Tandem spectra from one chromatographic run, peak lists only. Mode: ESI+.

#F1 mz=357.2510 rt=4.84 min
mass/charge,Height
333.216,100
332.112,24
318.290,27
318.053,31
317.200,21
315.085,28
288.186,31
287.069,25
272.129,36
245.198,29

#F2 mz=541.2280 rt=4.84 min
mass/charge,Height
541.235,5
376.165,6
349.174,28
348.171,100
297.124,6
280.115,18
279.113,98
269.129,8
251.118,22
195.056,4

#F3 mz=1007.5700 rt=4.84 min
mass/charge,Height
894.362,5
629.273,7
629.243,7
628.252,9
296.284,5
295.280,35
294.279,100
175.108,5
109.066,7
86.060,12

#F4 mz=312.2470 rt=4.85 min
mass/charge,Height
297.157,16
297.145,18
295.284,23
294.277,100
276.267,18
275.167,23
241.119,17
229.036,54
181.107,19
173.097,15

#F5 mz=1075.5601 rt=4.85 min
mass/charge,Height
1057.482,17
1045.493,15
947.436,15
946.424,16
945.430,22
665.233,11
312.285,18
300.290,14
295.282,22
294.278,100

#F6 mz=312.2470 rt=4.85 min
mass/charge,Height
312.243,63
297.136,27
294.280,100
293.184,28
273.154,27
269.156,42
255.140,40
255.061,29
203.104,28
143.088,41

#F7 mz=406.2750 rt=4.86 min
mass/charge,Height
390.117,53
389.280,100
388.294,75
387.266,70
347.271,72
337.215,52
280.173,52
263.172,44
210.128,47
198.129,64

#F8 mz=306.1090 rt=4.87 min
mass/charge,Height
290.139,8
289.146,22
288.142,100
287.180,8
232.078,30
220.078,14
219.071,23
206.064,35
192.048,16
180.048,20

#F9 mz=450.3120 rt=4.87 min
mass/charge,Height
435.294,27
433.334,31
432.332,100
393.263,29
391.218,34
390.327,24
320.296,77
192.087,62
144.103,52
132.064,20

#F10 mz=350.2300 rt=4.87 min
mass/charge,Height
335.205,45
334.275,31
332.259,100
279.111,53
271.204,37
267.082,33
261.221,40
251.115,35
175.149,33
147.115,36

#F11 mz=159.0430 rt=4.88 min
mass/charge,Height
146.078,89
144.057,47
132.079,100
131.088,74
130.073,57
129.063,35
117.067,40
105.068,38
91.056,34
77.040,50

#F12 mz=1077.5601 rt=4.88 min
mass/charge,Height
1075.489,100
1059.517,11
1058.470,13
1045.477,12
797.239,16
795.199,9
632.146,10
496.097,9
251.054,9
199.224,9

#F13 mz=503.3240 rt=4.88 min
mass/charge,Height
486.351,20
485.338,20
468.347,13
450.334,9
429.312,17
414.319,32
413.316,100
411.300,9
247.180,16
245.200,14

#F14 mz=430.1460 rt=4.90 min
mass/charge,Height
385.175,7
384.170,31
283.107,16
266.101,16
265.097,100
255.112,16
238.106,11
237.102,75
222.078,14
210.091,15

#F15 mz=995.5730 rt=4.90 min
mass/charge,Height
993.519,100

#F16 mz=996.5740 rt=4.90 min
mass/charge,Height
994.517,100
978.466,46
967.471,35
638.205,35
272.095,36

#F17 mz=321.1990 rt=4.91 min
mass/charge,Height
303.234,38
282.170,57
279.118,47
279.095,25
265.178,100
251.122,40
241.053,24
239.044,34
195.057,39
179.143,41

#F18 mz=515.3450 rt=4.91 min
mass/charge,Height
500.314,32
184.074,100
125.000,4
104.107,20
86.095,5

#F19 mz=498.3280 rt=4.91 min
mass/charge,Height
480.313,62
469.307,35
468.297,100
466.332,45
456.246,44
455.236,58
371.223,69
370.241,41
310.142,56
236.148,49

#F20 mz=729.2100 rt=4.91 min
mass/charge,Height
713.270,28
711.412,35
670.177,26
461.328,27
460.324,79
416.302,65
398.290,51
374.290,83
356.285,62
154.087,100

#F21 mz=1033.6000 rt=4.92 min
mass/charge,Height
1031.535,100

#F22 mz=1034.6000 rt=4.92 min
mass/charge,Height
1032.539,100

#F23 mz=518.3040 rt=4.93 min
mass/charge,Height
501.328,44
500.316,42
491.349,28
479.291,13
479.218,10
478.213,8
399.301,17
263.177,8
184.073,100
104.106,15

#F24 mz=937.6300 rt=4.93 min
mass/charge,Height
826.526,24
825.528,53
807.512,41
566.384,36
565.387,100
485.259,24
355.196,47
341.280,67
131.081,44
113.061,35

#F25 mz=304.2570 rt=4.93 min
mass/charge,Height
288.185,15
287.181,21
285.163,16
278.122,15
275.139,15
263.100,15
247.145,16
213.235,19
212.238,100
91.054,28

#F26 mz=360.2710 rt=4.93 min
mass/charge,Height
342.292,23
333.219,13
319.213,12
300.289,17
289.031,84
282.279,18
258.014,23
257.007,100
245.200,27
221.135,13

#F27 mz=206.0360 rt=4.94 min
mass/charge,Height
206.205,2
206.160,1
206.085,100
205.077,19

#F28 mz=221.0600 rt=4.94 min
mass/charge,Height
219.091,9
207.086,15
206.084,100

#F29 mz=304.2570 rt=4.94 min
mass/charge,Height
304.259,47
289.193,31
289.037,29
288.078,39
287.175,29
261.127,29
251.125,29
244.125,28
212.236,100
172.864,33

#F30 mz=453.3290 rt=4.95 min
mass/charge,Height
453.536,1
453.357,53
452.937,2
452.724,1
452.536,3
452.462,1
452.355,100

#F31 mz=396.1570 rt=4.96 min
mass/charge,Height
351.190,18
350.186,67
297.122,15
280.116,20
279.113,100
269.129,13
252.122,12
251.118,60
196.059,5
195.055,30

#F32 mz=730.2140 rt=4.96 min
mass/charge,Height
698.428,38
697.427,68
670.183,100
657.182,43
638.164,33
416.311,32
416.294,55
398.293,49
374.295,79
154.087,51

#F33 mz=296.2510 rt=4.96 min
mass/charge,Height
280.116,27
279.113,100
278.286,6
269.127,22
252.124,20
251.118,76
236.097,6
196.058,5
195.055,78
167.060,6

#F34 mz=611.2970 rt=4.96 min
mass/charge,Height
611.303,100
594.377,24
581.271,25
572.280,46
571.274,71
501.129,26
336.136,31
331.063,39
308.141,92
279.113,48

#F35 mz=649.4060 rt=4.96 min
mass/charge,Height
649.398,100
633.356,38
633.246,24
503.330,17
493.277,37
475.260,26
372.235,15
315.230,38
189.104,21
86.095,19

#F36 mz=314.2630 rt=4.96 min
mass/charge,Height
299.176,35
296.293,60
281.265,46
275.072,49
273.110,34
272.078,40
270.084,34
257.117,100
250.117,36
248.117,34

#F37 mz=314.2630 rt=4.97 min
mass/charge,Height
300.139,55
299.175,47
296.296,100
270.078,46
257.116,91
250.112,80
233.151,55
227.115,49
185.136,54
145.103,63

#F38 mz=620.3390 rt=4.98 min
mass/charge,Height
620.344,38
602.333,26
601.332,50
494.276,23
493.273,65
476.265,40
475.262,100
372.235,39
347.204,24
315.232,46

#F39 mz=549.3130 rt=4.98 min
mass/charge,Height
531.289,25
511.298,27
509.261,30
464.207,34
457.305,50
408.103,31
358.154,100
315.232,25
235.106,32
86.098,33

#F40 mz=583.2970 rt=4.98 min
mass/charge,Height
465.275,12
384.350,20
382.331,75
364.202,49
340.324,15
304.075,13
303.069,100
288.121,11
269.097,19
120.080,49

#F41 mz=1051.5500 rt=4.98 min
mass/charge,Height
921.430,100
573.467,51
302.302,58

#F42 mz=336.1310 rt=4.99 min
mass/charge,Height
321.181,30
319.220,13
319.204,14
279.112,18
276.965,31
265.098,65
253.052,13
238.109,34
237.100,100
179.146,22

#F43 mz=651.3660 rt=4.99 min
mass/charge,Height
651.364,100
634.378,21
634.343,21
633.361,69
633.239,19
494.275,20
493.272,59
475.260,70
372.232,28
315.227,20

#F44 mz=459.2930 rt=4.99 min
mass/charge,Height
443.326,11
443.297,10
442.312,28
441.312,100
440.313,15
418.179,7
417.199,4
298.177,4
275.174,5
164.071,26

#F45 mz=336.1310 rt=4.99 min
mass/charge,Height
321.183,24
319.203,24
295.173,18
276.964,33
266.100,22
265.098,71
255.064,29
253.058,23
237.102,100
179.142,34

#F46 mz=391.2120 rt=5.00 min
mass/charge,Height
373.291,6
372.308,8
354.303,6
353.175,17
352.174,6
351.173,5
351.153,15
350.147,35
349.147,100
132.067,6

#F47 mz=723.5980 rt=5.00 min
mass/charge,Height
624.497,14
623.499,33
341.325,31
340.321,100
302.193,15
283.260,11
262.251,20
202.109,9
184.179,9
184.169,25

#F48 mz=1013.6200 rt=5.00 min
mass/charge,Height
1011.583,59
997.493,100
996.411,70
868.302,55
860.273,51
847.341,50
674.367,50
559.138,50
276.272,61
233.134,50

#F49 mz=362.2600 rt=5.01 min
mass/charge,Height
348.291,57
341.324,22
340.321,100
312.757,67
312.256,79
302.195,26
283.263,61
202.106,38
184.133,26
123.117,21

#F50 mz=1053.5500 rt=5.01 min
mass/charge,Height
1051.494,100
1036.456,7
1035.487,5
940.454,7
922.435,8
737.305,5
694.205,8
575.254,20
475.745,7
402.183,6

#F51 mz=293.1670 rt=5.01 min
mass/charge,Height
279.112,92
277.162,28
265.115,15
265.095,24
254.284,34
251.118,76
237.162,19
237.101,16
223.109,16
195.054,100

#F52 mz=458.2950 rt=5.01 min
mass/charge,Height
458.291,100
443.300,60
443.278,39
441.313,24
441.290,55
440.353,22
439.285,42
376.190,26
375.180,47
263.165,35

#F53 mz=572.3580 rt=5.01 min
mass/charge,Height
555.321,37
554.267,40
535.190,32
531.234,33
514.361,54
513.360,100
513.335,36
511.336,39
381.250,66
245.201,66

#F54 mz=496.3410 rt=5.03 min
mass/charge,Height
480.358,5
479.356,30
478.353,100
237.152,10
236.150,95
144.102,4

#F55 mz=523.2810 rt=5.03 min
mass/charge,Height
507.362,36
505.287,26
482.317,37
482.208,26
481.281,50
476.423,100
453.176,38
430.320,27
346.316,35
173.130,29

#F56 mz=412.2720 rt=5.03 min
mass/charge,Height
341.323,14
341.242,16
340.321,49
312.755,42
312.253,100
284.267,11
283.262,50
202.108,52
184.135,14
123.117,12

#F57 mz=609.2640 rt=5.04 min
mass/charge,Height
609.272,100
571.274,1

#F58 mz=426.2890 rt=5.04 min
mass/charge,Height
411.310,15
409.314,25
408.307,12
407.293,38
347.141,20
247.183,15
245.203,100
183.117,12
174.116,42
133.100,19

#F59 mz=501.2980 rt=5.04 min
mass/charge,Height
486.352,8
468.346,5
457.232,5
456.104,5
454.105,9
450.338,8
411.300,13
248.183,13
247.181,100
177.102,6

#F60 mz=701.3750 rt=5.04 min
mass/charge,Height
701.374,100
686.377,5
684.360,4
683.446,7
658.235,4
476.271,4
267.163,3
225.132,3
168.075,3
147.116,3

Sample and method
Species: Lecanicillium psalliotae
Mass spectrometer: Xevo TQ MS
Strain: H35
Medium: brown rice
Study: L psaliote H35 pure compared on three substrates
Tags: Hyperparasite fungi
Repository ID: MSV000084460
